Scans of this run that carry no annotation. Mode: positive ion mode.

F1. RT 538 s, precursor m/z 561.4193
559.398=1000
502.347=614
559.339=614
109.095=606
509.392=535
558.451=520
559.446=520
325.181=472
558.406=433
170.117=402
175.148=354
237.120=331
271.072=323
303.176=315
495.315=307
524.441=307
133.091=299
317.205=299
347.007=291
262.160=283
281.239=283
445.345=276

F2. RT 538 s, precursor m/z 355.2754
353.264=1000
99.048=606
353.085=532
222.031=477
338.280=422
330.156=385
353.184=367
151.107=303
335.344=294
335.327=220
336.686=184
337.741=165

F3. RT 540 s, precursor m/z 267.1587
267.155=1000
265.143=106
183.013=85

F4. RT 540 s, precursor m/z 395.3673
395.369=1000
337.108=288
215.122=279
145.107=275
135.116=225
105.056=181
190.161=163
199.144=161
161.113=156
107.090=147
205.106=147
338.107=147
161.130=145
193.201=145
393.352=145
133.099=143
164.153=134
175.136=125
188.150=125
185.135=123
256.212=118
216.181=114

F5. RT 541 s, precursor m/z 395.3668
393.296=1000
337.112=958
159.111=881
105.073=775
393.348=655
393.195=648
255.206=620
95.065=584
112.082=578
173.132=556
191.180=514
91.056=458
135.075=458
247.251=437
161.125=416
127.135=401
147.118=395
272.211=380
187.145=373
298.220=373
215.161=359
229.038=324

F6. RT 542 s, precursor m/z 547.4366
547.431=1000
545.401=186
321.236=148
319.229=145
545.371=117
337.100=88
223.149=84
261.142=77
339.111=77
426.313=75
151.101=74
304.267=74
338.047=70
166.947=67
279.233=67
216.922=59
338.096=59
545.514=59
199.129=56
385.333=56
529.380=52
539.822=52

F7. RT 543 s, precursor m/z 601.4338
317.166=1000
318.178=230
319.224=130
599.445=115
318.142=114
599.476=110
317.094=109
598.452=105
365.135=96
599.509=84
319.174=76
320.230=70
261.089=68
599.309=65
173.096=55
411.349=54
366.125=50
157.124=47
321.918=47
344.183=46
321.234=45
366.104=45

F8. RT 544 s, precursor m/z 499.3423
499.348=1000
141.125=212
143.099=194
279.231=194
111.119=182
496.402=182
497.402=173
261.113=164
401.225=158
497.289=152
221.081=137
455.341=131
233.112=122
483.366=122
375.137=107
479.310=102
384.281=99
311.200=87
215.106=81
458.232=81
457.258=75
482.387=66

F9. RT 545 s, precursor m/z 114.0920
114.094=1000
113.066=298
114.124=231
114.169=53

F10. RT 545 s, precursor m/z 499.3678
499.372=1000
139.142=106
234.081=102
163.077=93
497.352=89
299.235=84
316.248=81
81.068=80
220.157=76
482.076=76
215.101=68
441.512=65
497.421=65
307.290=63
197.148=58
215.053=58
301.176=50

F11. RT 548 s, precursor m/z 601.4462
317.170=1000
601.449=704
411.359=301
318.179=124
412.369=79
599.471=52
598.480=45
337.096=44
365.144=44
413.372=39
318.111=38
319.173=37
412.303=37
599.417=36
315.136=33
319.196=33
318.065=30
365.079=28
296.193=25
259.157=25
294.262=25
319.234=25

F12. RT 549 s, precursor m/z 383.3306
383.327=1000
149.139=199
175.084=191
177.152=188
247.243=177
161.093=160
95.076=157
175.118=146
247.211=116
381.370=113
185.005=108
159.113=105
213.135=105
313.331=105
232.059=83
306.188=83
299.267=80
340.349=77
381.114=66

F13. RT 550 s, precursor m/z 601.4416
317.169=1000
601.441=532
411.364=165
318.176=139
319.192=137
412.365=78
261.110=70
598.448=66
599.483=62
196.095=61
315.168=54
197.141=50
411.184=47
599.383=44
413.370=41
298.205=40
213.001=40
429.381=39
337.076=37
383.322=37
394.353=37
599.431=37

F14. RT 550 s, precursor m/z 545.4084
233.110=1000
543.403=657
338.106=586
99.027=420
529.486=420
291.184=354
325.256=331
379.370=331
337.092=298
281.229=293
261.152=287
242.122=276
525.480=276
397.354=271
327.292=254
244.213=249
261.126=243
358.957=227
141.167=221
234.092=221
234.123=199
312.159=199

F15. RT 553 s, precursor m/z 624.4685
624.465=1000
211.092=997
621.487=442
622.037=390
622.525=356
411.344=313
337.092=310
621.990=310
622.463=282
395.368=279
400.312=227
622.389=227
265.268=215
269.162=202
605.485=202
305.326=196
341.202=196
311.186=193
221.258=181
133.073=178
497.317=178
109.104=172

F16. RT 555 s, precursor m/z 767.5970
767.596=1000
765.581=384
283.252=79
411.371=57
765.438=48
284.271=44
764.669=36
764.635=35
249.041=29
245.202=28
763.567=28
765.669=27
515.312=27
765.341=27
485.358=26
764.571=25
235.154=25
259.143=25
631.475=25
309.264=24
395.255=24
231.200=23

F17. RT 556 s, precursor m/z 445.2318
445.225=1000
443.326=585
315.100=265
443.259=191
207.208=152
233.084=147
389.167=143
390.168=128
259.034=117
443.395=113
377.027=104
443.225=104
179.052=100
253.188=93
309.139=85
372.146=82
310.167=80
316.302=80
293.150=76
334.115=76
333.104=74
440.495=74

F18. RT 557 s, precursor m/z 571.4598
411.360=1000
412.364=382
261.144=128
413.361=56
337.096=54
411.261=45
412.305=43
569.463=34
261.069=31
569.425=30
356.280=29
259.244=28
532.333=28
229.171=25
275.272=25
568.408=23
262.122=23
159.071=22
242.772=22
395.380=21
130.018=20
291.255=20

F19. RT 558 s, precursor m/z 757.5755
757.578=1000
755.582=117
445.226=46
753.634=44
411.364=42
754.544=42
323.248=40
375.212=38
412.366=38
257.200=35
551.875=33
325.166=30
92.061=27
637.577=27
214.102=26
365.139=26
471.327=26
261.109=25
302.184=25
254.185=24
109.096=24
315.075=24

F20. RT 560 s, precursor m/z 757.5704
755.611=1000
228.204=687
754.573=605
755.560=605
445.235=544
756.048=500
755.498=450
411.337=440
147.105=429
754.641=412
307.258=396
389.238=390
227.201=379
263.166=379
446.212=379
474.294=368
475.291=363
753.598=341
141.161=330
231.136=324
340.259=324
411.391=324

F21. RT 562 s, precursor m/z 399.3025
399.300=1000
95.073=154
397.347=133
251.011=108
337.068=108
199.144=91
191.166=82
337.114=82
340.319=80
397.173=76
396.961=74
397.296=68
395.062=36
242.918=34

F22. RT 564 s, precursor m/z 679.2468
365.135=1000
337.105=355
366.138=271
677.527=271
338.107=78
677.437=74
365.043=35
367.123=26
83.060=24
283.252=21

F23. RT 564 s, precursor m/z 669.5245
669.528=1000
667.545=92
667.499=68
343.232=40
666.526=39
385.190=37
389.170=36
165.092=35
232.153=28
401.233=28
323.320=27
337.102=27
173.129=26
342.253=26
118.092=25
196.984=24
227.200=24
667.189=23
366.078=22
338.235=20
243.086=20
601.410=20

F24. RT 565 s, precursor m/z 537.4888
537.482=1000
245.232=125
119.055=106
179.142=78
109.101=77
95.047=74
110.086=72
175.093=66
195.122=60
263.205=59
262.204=57
113.076=54
137.140=54
535.430=53
95.081=51
257.246=51
534.417=51
246.224=50
151.148=49
156.105=49
249.146=48
520.489=48

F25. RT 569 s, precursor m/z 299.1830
299.184=1000
184.141=233
192.169=204
183.123=194
141.978=146
233.055=115
276.083=61
280.225=35

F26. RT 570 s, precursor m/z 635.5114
633.494=1000
599.449=539
343.204=207
407.260=133
209.111=130
599.506=115
337.104=107
600.441=100
107.088=89
577.457=89
291.080=88
601.468=88
337.281=86
163.128=83
343.156=83
419.280=83
377.255=82
109.088=80
227.085=76
633.320=76
322.130=74
297.244=65

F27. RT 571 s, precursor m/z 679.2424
365.135=1000
337.105=421
677.526=221
366.140=203
367.143=83
366.094=62
338.108=61
283.262=35
399.302=29
251.164=27
163.084=27
366.059=27
397.315=27
399.266=26
337.036=25
643.458=23
676.542=23
283.229=23
339.101=23
676.523=22

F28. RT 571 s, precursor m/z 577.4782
575.461=1000
577.475=560
319.215=274
227.200=147
365.143=112
337.110=108
281.242=93
320.227=85
321.231=83
262.104=73
575.334=72
261.106=58
338.116=51
389.063=45
575.290=43
366.139=42
265.142=41
522.307=40
559.487=40
540.393=39
299.273=38
573.831=38

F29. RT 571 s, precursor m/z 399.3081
399.304=1000
139.141=144
397.317=132
397.269=115
337.090=83
171.139=81
397.230=81
261.247=46
337.807=34

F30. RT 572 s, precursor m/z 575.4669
575.462=1000
319.226=195
337.103=68
365.145=41
365.116=41
227.196=30
573.381=28
291.199=27
573.416=26
96.043=23
296.296=21
174.120=20
189.165=19
338.100=19
228.218=18
442.356=15
201.172=15
217.111=15
283.259=15
298.209=15
139.156=15
291.237=15

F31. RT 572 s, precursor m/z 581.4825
581.475=1000
281.241=120
299.246=84
267.159=52
579.502=48
209.116=45
337.111=43
579.345=40
263.226=38
233.234=38
241.150=37
518.482=33
299.176=32
399.329=31
579.391=29
300.256=29
127.113=28
279.237=28
282.265=28
467.348=27
177.146=27
407.223=27

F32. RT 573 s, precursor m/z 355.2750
265.174=1000
198.192=843
241.044=823
243.088=784
287.135=765
319.145=686
313.208=549

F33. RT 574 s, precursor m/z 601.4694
319.213=1000
365.122=549
395.348=443
413.382=365
343.227=324
240.941=307
337.105=299
599.451=283
172.105=275
411.377=238
517.448=229
315.149=209
537.506=201
319.170=197
275.203=193
317.191=193
599.366=184
309.234=172
227.205=168
273.239=160
229.201=148
320.194=148

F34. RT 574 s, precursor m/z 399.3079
399.314=1000
276.280=280
178.126=271
207.211=267
382.348=231
397.295=231
321.305=218
380.323=204
189.153=200
243.184=196
281.106=187
333.155=187
303.307=178
305.273=160
123.079=156
266.140=147
397.379=133
337.094=116
396.075=89
359.220=67

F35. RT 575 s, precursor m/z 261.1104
261.111=1000
117.141=90

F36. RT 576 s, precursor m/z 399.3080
399.309=1000
366.224=116
339.099=111
380.243=111
397.364=111
315.310=99
379.299=99
337.059=77
343.224=71
397.271=54

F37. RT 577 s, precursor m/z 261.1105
261.110=1000
261.146=204
261.063=96

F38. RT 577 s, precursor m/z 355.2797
355.282=1000
319.224=98
253.169=75
135.080=72
287.070=70
216.927=66
118.148=60
338.300=58
185.886=55
129.112=49
353.182=32

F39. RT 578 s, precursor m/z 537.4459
537.446=1000
535.439=85
535.388=45
501.461=44
275.229=39
471.717=36
172.117=33
343.238=33
535.348=33
337.072=23
227.199=22
402.114=21
500.386=19
292.110=18
289.777=12

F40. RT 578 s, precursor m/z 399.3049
399.309=1000
82.949=175
397.285=147
236.157=136
397.329=136
332.233=127
256.064=124
379.232=124
337.118=73
380.306=48

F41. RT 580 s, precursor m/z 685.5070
401.227=1000
683.537=762
685.501=709
682.573=421
402.238=337
401.181=232
403.249=208
682.503=157
681.516=145
445.266=131
177.128=121
410.215=119
375.229=117
276.129=111
171.104=109
338.110=109
267.147=107
211.151=101
260.119=93
295.216=91
255.150=89
261.134=89

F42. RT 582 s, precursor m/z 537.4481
537.446=1000
535.338=34
338.091=27
261.122=27
535.480=23
280.111=23
299.311=21
97.104=19
235.157=18
261.217=18
505.397=18
534.520=18
493.384=16
364.975=15
535.410=15
267.139=14
304.053=14
534.946=13
158.967=13
337.113=13
532.389=12
520.524=9

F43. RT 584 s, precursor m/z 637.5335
637.535=1000
635.504=210
365.129=201
356.286=146
103.011=91
635.577=91
366.137=85
325.209=82
469.156=81
355.299=78
501.418=70
321.239=65
595.065=64
620.456=60
328.188=57
337.162=55
599.522=55
321.064=52
294.246=51
309.168=50
328.285=50
478.514=50

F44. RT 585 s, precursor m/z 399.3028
397.205=1000
337.106=929
358.085=857
213.051=786
233.915=750
369.146=696
397.273=625
397.336=625

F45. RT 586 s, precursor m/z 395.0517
337.101=1000
393.281=596
329.019=290
172.979=216
338.103=208
207.198=196
393.217=192
185.142=161
337.044=161
158.969=157
242.218=153
377.296=153
131.083=125
338.072=122
379.190=122
265.087=110
277.023=98
345.317=90
338.047=59

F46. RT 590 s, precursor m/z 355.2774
228.965=1000
353.258=844
261.062=792
353.155=779
286.976=662
226.951=584
235.056=519
313.210=442
240.857=428
297.872=403
283.134=338
353.775=247

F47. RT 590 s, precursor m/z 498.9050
226.955=1000
226.931=452
362.921=280
430.911=114
430.937=105
90.979=101
386.862=94
362.867=86
227.958=85
107.966=81
226.898=78
182.894=75
158.968=68
294.870=63
431.928=63
262.114=61
267.190=59
294.940=59
290.878=55
365.132=48
364.115=46
294.919=45

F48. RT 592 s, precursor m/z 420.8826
226.952=1000
216.924=789
218.924=482
337.105=226
158.963=158
351.046=142
352.871=139
353.254=127
125.138=111
158.933=111
217.929=106
218.079=106
90.976=95
352.788=92
352.320=89
378.122=89
405.231=89
226.759=82
418.257=82
219.938=81
237.053=77
419.065=73

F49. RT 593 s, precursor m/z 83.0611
83.062=1000
83.044=193
83.032=144
83.149=53

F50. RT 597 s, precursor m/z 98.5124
87.004=1000
96.009=509
97.012=423
74.938=292

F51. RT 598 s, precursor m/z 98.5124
87.003=1000
86.963=427
96.948=206

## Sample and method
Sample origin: Homo sapiens
Mass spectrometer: maXis
Treatment: decomposition of donor body outdoors
Material: skin swab
Extract: 80% methanol
Method: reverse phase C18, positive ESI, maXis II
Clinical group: deceased
Study: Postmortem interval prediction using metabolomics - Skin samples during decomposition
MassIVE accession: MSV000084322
